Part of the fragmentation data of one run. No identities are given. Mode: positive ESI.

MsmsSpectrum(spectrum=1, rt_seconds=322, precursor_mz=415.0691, peak_list=[
    (192.026, 7),
    (135.079, 12),
    (121.096, 5),
    (120.090, 13),
    (119.086, 100),
    (117.067, 5),
    (116.063, 5),
    (115.057, 5),
    (111.144, 5),
    (107.083, 8),
    (106.075, 5),
    (105.072, 8),
    (104.061, 9),
    (103.052, 6)
])

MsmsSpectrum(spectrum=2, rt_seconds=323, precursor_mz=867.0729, peak_list=[
    (456.167, 4),
    (455.168, 13),
    (454.171, 30),
    (453.168, 100),
    (447.155, 5),
    (446.150, 5),
    (445.153, 3),
    (444.150, 14),
    (443.155, 7),
    (442.150, 7),
    (437.198, 3),
    (430.161, 3),
    (401.424, 3),
    (347.091, 3)
])

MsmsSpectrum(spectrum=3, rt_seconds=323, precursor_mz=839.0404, peak_list=[
    (437.203, 25),
    (428.285, 24),
    (307.101, 24),
    (306.110, 33),
    (305.102, 37),
    (279.106, 38),
    (277.116, 42),
    (259.087, 52),
    (234.099, 33),
    (211.086, 39),
    (194.018, 47),
    (192.022, 100),
    (116.071, 78),
    (111.072, 24)
])

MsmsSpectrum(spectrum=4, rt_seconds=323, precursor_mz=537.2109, peak_list=[
    (534.206, 43),
    (369.212, 53),
    (323.049, 39),
    (322.059, 47),
    (283.013, 100),
    (282.150, 39),
    (273.107, 43),
    (243.919, 51),
    (209.085, 49),
    (195.085, 62),
    (192.020, 51),
    (161.981, 52),
    (126.077, 43),
    (122.095, 85)
])

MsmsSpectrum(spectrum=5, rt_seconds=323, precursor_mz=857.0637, peak_list=[
    (561.111, 9),
    (448.136, 13),
    (447.149, 26),
    (446.147, 58),
    (442.152, 14),
    (441.905, 9),
    (439.200, 20),
    (438.196, 68),
    (437.196, 100),
    (437.074, 9),
    (331.760, 8),
    (298.343, 10),
    (281.072, 11),
    (224.223, 9)
])

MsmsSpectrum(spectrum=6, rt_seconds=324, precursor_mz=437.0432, peak_list=[
    (310.155, 100),
    (304.123, 61),
    (303.114, 41),
    (295.131, 38),
    (273.106, 64),
    (256.110, 41),
    (211.084, 39),
    (192.022, 38),
    (185.106, 50),
    (160.072, 37),
    (135.040, 46),
    (122.992, 41),
    (119.093, 51),
    (116.046, 38)
])

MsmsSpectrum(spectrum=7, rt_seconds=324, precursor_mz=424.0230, peak_list=[
    (261.098, 10),
    (259.088, 41),
    (212.087, 34),
    (211.085, 99),
    (194.019, 100),
    (193.027, 22),
    (192.021, 31),
    (174.055, 68),
    (157.050, 11),
    (156.044, 73),
    (146.061, 33),
    (128.049, 75),
    (121.065, 34),
    (116.071, 15)
])

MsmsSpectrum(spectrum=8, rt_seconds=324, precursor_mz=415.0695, peak_list=[
    (283.000, 19),
    (246.940, 16),
    (242.120, 19),
    (213.099, 22),
    (193.903, 16),
    (192.019, 20),
    (135.085, 22),
    (134.064, 22),
    (124.993, 17),
    (120.091, 50),
    (119.086, 100),
    (111.041, 23),
    (108.089, 16),
    (107.086, 20)
])

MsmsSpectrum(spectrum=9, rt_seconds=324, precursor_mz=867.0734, peak_list=[
    (723.163, 20),
    (703.411, 19),
    (639.395, 23),
    (545.142, 21),
    (493.077, 21),
    (454.166, 36),
    (453.169, 100),
    (440.208, 23),
    (437.187, 20),
    (415.161, 20),
    (281.058, 19),
    (259.988, 23),
    (255.120, 24),
    (133.981, 19)
])

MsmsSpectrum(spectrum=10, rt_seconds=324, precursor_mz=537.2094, peak_list=[
    (462.152, 58),
    (422.947, 61),
    (418.065, 70),
    (374.940, 50),
    (355.033, 62),
    (322.049, 83),
    (319.820, 80),
    (275.111, 75),
    (235.113, 70),
    (210.189, 100),
    (192.017, 55),
    (186.066, 55),
    (153.049, 52),
    (121.060, 80)
])

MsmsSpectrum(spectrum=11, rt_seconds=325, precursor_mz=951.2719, peak_list=[
    (538.397, 9),
    (537.396, 26),
    (449.190, 8),
    (439.189, 7),
    (438.195, 47),
    (437.192, 100),
    (429.414, 9),
    (421.381, 7),
    (394.670, 7),
    (393.177, 7),
    (368.994, 8),
    (351.274, 7),
    (284.892, 6),
    (239.242, 7)
])

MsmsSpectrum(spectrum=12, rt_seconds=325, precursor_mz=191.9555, peak_list=[
    (177.073, 2),
    (175.149, 16),
    (164.024, 19),
    (162.009, 26),
    (148.077, 21),
    (137.007, 16),
    (124.998, 34),
    (124.004, 27),
    (123.063, 8),
    (123.001, 100),
    (121.040, 22),
    (98.984, 22),
    (95.054, 25)
])

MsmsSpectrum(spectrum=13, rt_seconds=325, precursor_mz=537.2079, peak_list=[
    (534.337, 100),
    (481.161, 76),
    (368.075, 78),
    (347.090, 82),
    (342.007, 85),
    (329.066, 70),
    (319.956, 72),
    (315.055, 74),
    (308.039, 94),
    (295.172, 67),
    (291.083, 80),
    (216.061, 85),
    (209.097, 72),
    (165.063, 67)
])

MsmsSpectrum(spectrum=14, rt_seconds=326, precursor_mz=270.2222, peak_list=[
    (268.210, 39),
    (260.036, 33),
    (213.151, 60),
    (203.035, 23),
    (199.053, 56),
    (194.022, 43),
    (183.113, 38),
    (175.044, 43),
    (169.089, 60),
    (158.188, 100),
    (147.040, 55),
    (128.992, 60),
    (124.006, 39),
    (122.995, 24)
])

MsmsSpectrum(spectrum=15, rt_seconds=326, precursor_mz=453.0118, peak_list=[
    (389.064, 46),
    (367.072, 62),
    (343.854, 37),
    (341.124, 40),
    (333.060, 36),
    (312.147, 35),
    (283.161, 35),
    (282.970, 34),
    (279.110, 33),
    (266.989, 33),
    (225.118, 37),
    (209.060, 43),
    (192.022, 100),
    (168.035, 37)
])

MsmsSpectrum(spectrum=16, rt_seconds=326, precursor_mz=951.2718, peak_list=[
    (947.430, 18),
    (740.917, 11),
    (698.459, 14),
    (553.369, 11),
    (539.371, 12),
    (537.445, 10),
    (537.394, 43),
    (512.237, 14),
    (438.197, 39),
    (437.191, 100),
    (431.723, 11),
    (367.063, 26),
    (265.141, 12),
    (117.066, 12)
])

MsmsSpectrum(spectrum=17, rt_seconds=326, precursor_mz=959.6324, peak_list=[
    (781.910, 32),
    (541.416, 40),
    (540.870, 32),
    (537.393, 58),
    (527.164, 40),
    (448.162, 36),
    (447.154, 39),
    (446.153, 100),
    (441.228, 46),
    (367.082, 59),
    (331.080, 36),
    (281.079, 34),
    (276.116, 32),
    (107.967, 39)
])

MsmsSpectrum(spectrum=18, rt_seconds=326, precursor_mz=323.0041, peak_list=[
    (194.018, 36),
    (193.023, 10),
    (192.020, 100),
    (172.999, 4),
    (166.018, 5),
    (164.027, 6),
    (139.015, 4),
    (128.049, 12),
    (124.997, 17),
    (124.003, 5),
    (123.000, 36),
    (121.071, 4),
    (116.016, 3),
    (112.007, 3)
])

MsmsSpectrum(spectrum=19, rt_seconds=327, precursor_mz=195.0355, peak_list=[
    (167.079, 98),
    (158.179, 5),
    (149.064, 61),
    (134.071, 39),
    (125.000, 33),
    (121.033, 100),
    (95.050, 86)
])

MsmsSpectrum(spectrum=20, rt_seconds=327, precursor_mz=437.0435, peak_list=[
    (311.157, 37),
    (310.153, 100),
    (282.169, 27),
    (256.110, 29),
    (222.088, 28),
    (211.092, 32),
    (185.107, 45),
    (168.079, 24),
    (145.089, 23),
    (144.080, 28),
    (143.090, 26),
    (142.070, 21),
    (108.135, 24),
    (95.896, 23)
])

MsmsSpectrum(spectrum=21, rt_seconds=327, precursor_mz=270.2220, peak_list=[
    (255.849, 78),
    (252.735, 82),
    (228.177, 75),
    (226.143, 61),
    (203.034, 97),
    (180.002, 61),
    (162.009, 50),
    (158.195, 100),
    (157.012, 64),
    (148.046, 61),
    (136.007, 60),
    (125.014, 71),
    (123.996, 56),
    (102.043, 51)
])

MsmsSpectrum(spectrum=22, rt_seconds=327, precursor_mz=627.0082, peak_list=[
    (621.084, 71),
    (407.939, 71),
    (407.075, 83),
    (405.943, 77),
    (383.868, 70),
    (375.130, 79),
    (373.097, 65),
    (372.105, 73),
    (351.185, 65),
    (326.112, 65),
    (274.076, 68),
    (192.219, 100),
    (185.112, 67),
    (145.109, 65)
])

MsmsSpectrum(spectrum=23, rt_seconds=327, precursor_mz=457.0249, peak_list=[
    (454.304, 73),
    (399.183, 45),
    (371.242, 100),
    (371.162, 35),
    (360.431, 47),
    (324.020, 43),
    (287.178, 10),
    (268.930, 45),
    (204.936, 18),
    (195.024, 61),
    (193.086, 94)
])

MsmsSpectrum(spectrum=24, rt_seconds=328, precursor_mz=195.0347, peak_list=[
    (176.022, 29),
    (167.060, 19),
    (149.055, 33),
    (138.968, 25),
    (137.853, 6),
    (123.083, 18),
    (122.032, 21),
    (121.028, 100),
    (103.866, 3),
    (101.108, 35),
    (95.054, 23)
])

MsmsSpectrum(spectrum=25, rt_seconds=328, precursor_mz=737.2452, peak_list=[
    (732.268, 58),
    (692.532, 67),
    (689.111, 59),
    (602.578, 58),
    (598.793, 75),
    (589.252, 63),
    (570.622, 80),
    (563.187, 69),
    (537.387, 63),
    (457.193, 100),
    (441.215, 70),
    (419.773, 78),
    (358.925, 70),
    (273.904, 64)
])

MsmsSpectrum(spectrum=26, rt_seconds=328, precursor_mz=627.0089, peak_list=[
    (623.844, 98),
    (561.356, 90),
    (556.233, 98),
    (427.202, 88),
    (398.991, 90),
    (327.061, 85),
    (314.108, 100),
    (294.075, 88),
    (263.081, 100),
    (200.955, 92),
    (175.898, 94),
    (172.993, 79),
    (159.948, 88),
    (121.064, 79)
])

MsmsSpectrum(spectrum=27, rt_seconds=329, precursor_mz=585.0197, peak_list=[
    (567.229, 37),
    (555.225, 40),
    (449.262, 38),
    (420.140, 45),
    (419.851, 44),
    (406.120, 61),
    (336.914, 41),
    (323.068, 40),
    (244.072, 37),
    (234.998, 52),
    (232.063, 38),
    (231.065, 100),
    (229.077, 37),
    (174.994, 37)
])

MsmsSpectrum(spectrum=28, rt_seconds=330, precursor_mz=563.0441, peak_list=[
    (561.399, 27),
    (399.171, 28),
    (398.158, 46),
    (330.115, 18),
    (309.319, 17),
    (260.097, 16),
    (225.195, 16),
    (221.081, 100),
    (209.901, 16),
    (205.010, 15),
    (159.099, 15),
    (135.080, 15),
    (124.078, 18),
    (121.066, 55)
])

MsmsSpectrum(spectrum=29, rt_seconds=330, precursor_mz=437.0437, peak_list=[
    (370.158, 35),
    (311.191, 32),
    (310.152, 100),
    (283.175, 31),
    (282.160, 49),
    (241.114, 33),
    (211.131, 36),
    (211.089, 37),
    (186.114, 59),
    (185.107, 77),
    (144.081, 55),
    (141.071, 36),
    (135.006, 40),
    (104.861, 39)
])

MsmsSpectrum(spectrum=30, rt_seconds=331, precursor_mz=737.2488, peak_list=[
    (733.794, 56),
    (650.357, 50),
    (545.708, 54),
    (539.394, 51),
    (443.166, 57),
    (437.185, 100),
    (390.231, 58),
    (344.843, 54),
    (330.906, 50),
    (321.249, 62),
    (314.966, 50),
    (265.112, 52),
    (254.167, 49),
    (173.074, 51)
])

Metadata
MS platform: maXis
Method: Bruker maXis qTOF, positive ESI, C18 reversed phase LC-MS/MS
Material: natural product library compound MLS001049027
Run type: standard
Dataset: NIH Natural Products Library
